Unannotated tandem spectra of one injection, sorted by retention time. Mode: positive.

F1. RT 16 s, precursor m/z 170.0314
160.044, 352 / 160.024, 352 / 152.030, 1000 / 147.011, 268 / 143.026, 211 / 142.035, 788 / 141.992, 239 / 140.001, 310 / 124.085, 296 / 124.019, 352 / 122.925, 507 / 111.007, 479 / 86.993, 268

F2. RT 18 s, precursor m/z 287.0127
285.149, 588 / 285.095, 235 / 244.080, 392 / 241.005, 255 / 219.024, 281 / 191.104, 248 / 186.074, 261 / 180.988, 288 / 175.055, 242 / 171.148, 1000 / 170.038, 634 / 169.986, 242 / 161.032, 229 / 150.982, 464 / 150.081, 333 / 145.054, 255 / 130.084, 281 / 120.068, 314 / 106.951, 543 / 106.049, 503 / 100.074, 288 / 78.953, 235

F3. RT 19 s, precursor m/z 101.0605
101.060, 1000 / 83.051, 148 / 82.067, 19

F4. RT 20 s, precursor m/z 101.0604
101.060, 1000 / 84.053, 9 / 83.049, 135 / 82.066, 21

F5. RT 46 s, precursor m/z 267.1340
267.132, 1000 / 265.252, 80 / 265.130, 73 / 248.092, 37 / 244.985, 76 / 243.026, 46 / 230.069, 82 / 225.121, 41 / 224.986, 33 / 206.092, 63 / 198.977, 45 / 197.052, 65 / 180.122, 55 / 178.078, 45 / 175.110, 36 / 154.080, 41 / 149.071, 39 / 147.098, 39 / 137.044, 203 / 130.088, 94 / 126.093, 61 / 102.057, 59

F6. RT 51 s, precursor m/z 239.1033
239.101, 789 / 222.080, 128 / 221.116, 125 / 201.123, 104 / 200.011, 121 / 197.080, 121 / 196.110, 121 / 193.093, 187 / 192.033, 107 / 186.094, 104 / 182.079, 228 / 175.086, 111 / 157.099, 111 / 136.077, 1000 / 132.000, 114 / 116.068, 125 / 112.089, 100 / 97.126, 107 / 91.053, 128 / 85.103, 131 / 84.079, 100 / 75.063, 138

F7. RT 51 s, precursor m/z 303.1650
286.139, 813 / 285.279, 1000 / 281.050, 832 / 257.250, 486 / 241.086, 505 / 231.091, 486 / 205.129, 617 / 199.146, 804 / 187.106, 495 / 186.090, 542 / 171.148, 794 / 158.095, 589 / 150.087, 486 / 143.116, 477 / 140.081, 458 / 131.070, 673 / 129.103, 710 / 124.042, 551 / 116.072, 794 / 114.066, 533 / 110.075, 636 / 86.097, 710

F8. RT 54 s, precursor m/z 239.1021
239.101, 1000 / 229.146, 78 / 223.106, 76 / 215.108, 82 / 202.128, 76 / 193.098, 105 / 182.081, 480 / 174.122, 114 / 172.051, 133 / 165.048, 121 / 157.140, 105 / 152.035, 73 / 148.046, 114 / 139.088, 80 / 137.078, 206 / 137.049, 101 / 136.077, 833 / 133.058, 78 / 131.975, 78 / 131.079, 108 / 121.070, 82 / 116.987, 112

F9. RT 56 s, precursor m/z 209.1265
204.127, 216 / 200.124, 801 / 197.133, 299 / 194.081, 139 / 193.071, 147 / 191.103, 151 / 190.057, 221 / 181.002, 130 / 176.113, 139 / 176.033, 165 / 175.122, 1000 / 164.081, 333 / 162.085, 156 / 162.063, 307 / 152.055, 147 / 141.054, 156 / 114.070, 156 / 110.077, 134 / 108.091, 130 / 87.099, 130 / 86.098, 671 / 84.045, 671

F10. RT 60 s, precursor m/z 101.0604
101.060, 1000 / 83.049, 151

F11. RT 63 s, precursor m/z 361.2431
361.245, 1000 / 359.247, 345 / 359.202, 111 / 343.159, 65 / 314.195, 60 / 297.053, 69 / 273.086, 73 / 244.093, 141 / 237.061, 63 / 233.146, 108 / 219.115, 69 / 215.147, 62 / 164.071, 77 / 157.105, 59 / 147.073, 133 / 133.062, 87 / 130.107, 69 / 130.086, 126 / 129.104, 437 / 116.072, 84 / 86.099, 83 / 84.082, 284

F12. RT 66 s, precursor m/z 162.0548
162.053, 1000 / 151.041, 93 / 149.029, 80 / 145.007, 60 / 144.982, 163 / 143.996, 60 / 141.071, 93 / 137.029, 47 / 134.996, 107 / 134.063, 123 / 125.989, 80 / 116.986, 113 / 116.968, 63 / 116.110, 113 / 103.017, 53 / 102.995, 67 / 98.977, 140 / 91.054, 67 / 86.035, 87 / 84.082, 93 / 76.040, 100

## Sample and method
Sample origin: Mus musculus
Acquired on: maXis
Preparation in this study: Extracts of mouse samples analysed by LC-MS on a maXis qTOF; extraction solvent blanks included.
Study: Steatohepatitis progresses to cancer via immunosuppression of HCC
